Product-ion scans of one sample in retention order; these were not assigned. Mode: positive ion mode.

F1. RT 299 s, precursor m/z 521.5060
167.9381:85 250.9124:149 251.0530:96 313.8918:95 338.9382:84 339.9823:125 349.9114:117 351.3918:92 362.6934:112 403.4807:86 420.7950:86 453.9535:149 460.5006:105 480.9760:115 498.4932:444 498.9998:136 506.8109:96 507.5033:999 507.9993:94 516.5001:255 517.9799:121 519.3116:315

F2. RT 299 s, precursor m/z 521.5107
236.0576:113 241.1373:85 253.1640:84 261.1357:85 262.9106:114 308.9055:88 343.8500:86 377.4594:88 406.9574:84 450.4860:96 455.6634:89 461.1261:94 478.1277:109 491.2664:110 498.4944:649 499.0023:110 499.5003:98 507.5018:999 508.0151:244 508.4971:168 516.5065:114 519.3196:231

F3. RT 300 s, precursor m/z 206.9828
153.9509:177 188.9755:340 189.0381:239 206.9859:999

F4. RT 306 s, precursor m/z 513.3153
89.0616:76 125.0927:113 192.1315:83 203.0390:84 213.9253:81 228.9512:82 245.0688:95 342.1970:101 378.1577:83 381.1702:101 400.7979:121 413.1866:116 418.3250:83 440.2785:100 451.9849:114 463.2270:93 483.2204:84 498.4984:206 505.3508:77 507.4919:90 507.9990:280 513.3140:999

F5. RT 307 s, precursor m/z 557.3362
191.1241:65 195.1138:63 237.1025:65 240.1424:60 247.0875:61 306.3705:79 335.8615:69 367.8966:73 394.1868:67 407.7480:65 422.3141:56 444.8424:70 484.7818:56 490.8138:77 526.1284:69 536.9274:72 540.7779:65 555.2762:83 555.3159:106 555.3950:72 555.6559:64 557.3420:999

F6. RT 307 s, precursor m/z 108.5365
91.0249:999 99.8548:131 100.0294:737 102.0358:480

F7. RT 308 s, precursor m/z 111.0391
87.5051:126 90.5286:306 98.5111:294 99.0135:326 99.5027:87 99.5311:999 101.5284:151

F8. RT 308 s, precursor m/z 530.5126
103.0928:226 159.1182:221 171.1050:250 234.0829:219 236.9115:243 242.1424:247 244.9235:269 250.9123:307 271.9258:219 333.2039:223 360.8425:257 395.4666:281 406.3599:283 420.6801:389 436.9111:233 444.3331:245 498.4901:411 498.9863:274 503.0944:245 507.4964:999 508.0077:425 509.9977:567

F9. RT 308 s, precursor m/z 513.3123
117.0894:329 218.9256:374 233.0786:311 247.1227:296 318.3502:281 328.3782:362 350.1253:284 402.4751:398 448.8010:275 451.4908:296 451.8221:323 466.8560:281 488.8145:329 497.8185:299 503.1364:377 504.1889:290 507.5016:655 508.5027:434 510.5220:347 510.7963:580 511.3179:374 513.3112:999

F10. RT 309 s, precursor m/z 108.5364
88.0225:999 89.9943:167 91.0244:76 96.0088:550 98.0177:440

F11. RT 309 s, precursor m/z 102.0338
79.0169:503 84.9611:999 88.0220:536 97.0295:326

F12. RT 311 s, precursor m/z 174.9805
156.1037:92 156.9611:117 156.9819:112 174.9836:999

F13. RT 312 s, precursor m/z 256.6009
135.0746:193 152.9507:207 155.0010:193 169.0529:999 175.0629:363 177.0892:158 178.0514:236 200.9262:210 219.9380:176 225.9291:250 227.0836:515 232.9195:438 236.0880:728 239.1510:772 240.1614:245 245.0920:688 245.2481:360 247.0763:210 252.9452:161 254.1026:622 254.9545:383 255.0539:337

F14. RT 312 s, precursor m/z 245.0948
115.0740:180 128.9831:144 160.0444:176 163.0487:148 178.0559:73 223.1510:280 227.0752:249 227.1920:201 239.9357:231 241.9476:172 243.2935:71 245.0955:999

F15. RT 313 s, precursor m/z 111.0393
79.0163:221 88.0223:999 90.9574:49 91.0285:770 92.9853:224 97.0322:546 99.0488:46 108.0210:393

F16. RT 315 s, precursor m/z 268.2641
109.1050:70 168.0597:76 172.1142:44 212.9145:52 214.9196:104 222.8856:135 239.0632:88 239.9386:93 248.9292:76 249.8333:22 250.9137:62 250.9437:181 262.9219:90 268.2636:999

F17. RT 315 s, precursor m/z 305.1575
137.1308:46 211.1161:11 214.9344:31 220.1054:50 229.0776:45 243.8256:48 249.1150:36 267.9098:55 268.0895:50 273.8751:20 285.2817:45 303.3026:138 305.1570:999

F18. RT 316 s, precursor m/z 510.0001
85.0673:95 103.0764:90 199.1468:76 237.1721:83 250.9073:85 260.1235:82 320.9171:129 405.7746:95 406.3714:102 407.8483:148 428.8617:85 433.9369:123 443.0894:77 443.1618:118 454.9364:114 482.3272:84 490.8318:86 498.4893:457 498.9993:203 507.5001:999 507.8180:89 508.0020:228

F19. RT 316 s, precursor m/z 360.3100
114.1227:41 158.9595:41 210.9115:66 227.2005:999 228.1999:89 236.1032:55 237.0928:41 248.9520:43 253.9176:45 262.9196:72 264.9237:58 269.9348:44 273.9135:50 286.8801:43 289.9028:71 313.1960:65 322.9168:58 327.9821:73 351.2074:65 358.1240:47 360.3118:682

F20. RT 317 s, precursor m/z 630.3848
117.0919:35 129.0853:37 131.1069:32 133.0934:86 161.1208:31 168.1026:35 177.1058:37 189.1093:41 191.1253:34 332.8492:31 352.3681:37 391.8566:35 534.7592:40 574.3708:32 595.5156:32 627.2974:34 627.3758:61 627.7924:38 627.8666:80 627.9077:73 628.3759:54 630.3871:999

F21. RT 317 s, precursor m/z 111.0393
78.9712:335 79.0196:526 89.0242:416 97.0289:999 100.9355:104

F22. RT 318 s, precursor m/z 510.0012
89.0611:97 117.0911:94 133.0867:155 276.8833:100 341.0433:120 353.2875:92 368.1237:105 383.4189:110 384.8492:87 392.7847:98 401.1800:84 430.0017:90 440.2153:115 452.7883:139 472.2661:92 480.4712:103 482.5603:89 498.4965:299 499.0065:177 507.4995:999 507.9322:101 507.9995:336

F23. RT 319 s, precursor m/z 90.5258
79.0162:300 79.5145:424 82.5353:369 88.0224:999 88.5247:424 90.5255:637

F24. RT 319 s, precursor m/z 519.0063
87.0473:101 93.0713:108 133.0875:183 166.1041:99 203.0578:121 357.2013:145 409.9795:117 433.9489:105 435.1123:101 445.7827:124 457.3284:105 489.7965:105 498.4938:753 499.1009:195 500.8051:115 506.1698:109 507.5037:999 508.5316:147 516.5051:158 516.9573:101 517.0134:111 517.3158:551

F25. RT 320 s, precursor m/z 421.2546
152.0571:89 224.8464:87 262.8996:47 302.2625:56 317.1841:51 318.2721:66 319.2132:51 321.0806:58 327.8177:52 329.1195:69 350.8979:50 359.2007:63 363.1483:107 374.8542:66 375.8331:71 377.3353:129 382.8456:52 400.1746:64 400.6997:77 404.1804:70 408.1866:87 421.2568:999

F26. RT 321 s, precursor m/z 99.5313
79.0181:946 79.9227:48 80.9916:205 87.0054:155 88.0231:999 97.0294:929

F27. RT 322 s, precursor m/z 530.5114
133.0884:679 147.0982:664 165.1042:650 177.1117:621 203.1417:539 219.1237:567 228.1342:616 239.9394:451 255.1652:727 271.9167:519 347.8422:548 349.2106:461 351.4083:553 368.9742:475 373.2110:504 379.1092:543 382.7608:534 419.2241:582 437.8712:582 475.2884:543 507.4972:999 514.9136:437

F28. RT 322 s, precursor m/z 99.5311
79.0191:105 82.0159:115 87.0042:222 88.0224:999 89.0201:55 91.0282:178 96.0110:145 97.0294:491

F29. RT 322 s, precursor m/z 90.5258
79.0175:778 79.5127:185 81.1914:227 88.0229:999 88.5388:59 90.5262:102

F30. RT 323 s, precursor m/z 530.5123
89.0616:379 133.0873:858 150.9625:347 175.1003:386 175.1697:340 177.1114:535 204.9960:379 219.1603:425 244.9003:517 247.0999:545 254.0377:418 259.0797:344 319.1825:379 341.1523:432 369.3829:397 380.8666:421 417.8311:393 431.4498:358 465.0972:376 507.4990:999 508.0003:567 511.4617:429

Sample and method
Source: Homo sapiens
Instrument: maXis
Preparation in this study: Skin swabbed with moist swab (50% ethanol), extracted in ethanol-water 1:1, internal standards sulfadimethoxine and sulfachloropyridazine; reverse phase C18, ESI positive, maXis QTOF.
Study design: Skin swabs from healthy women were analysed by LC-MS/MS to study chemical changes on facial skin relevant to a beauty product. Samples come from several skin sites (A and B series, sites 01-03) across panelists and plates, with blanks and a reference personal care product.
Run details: method: C18 reverse phase, ESI positive, maXis; extract: ethanol-water 1:1; clinical group: healthy; material: facial skin swab
Study: Shiseido skin samples
MassIVE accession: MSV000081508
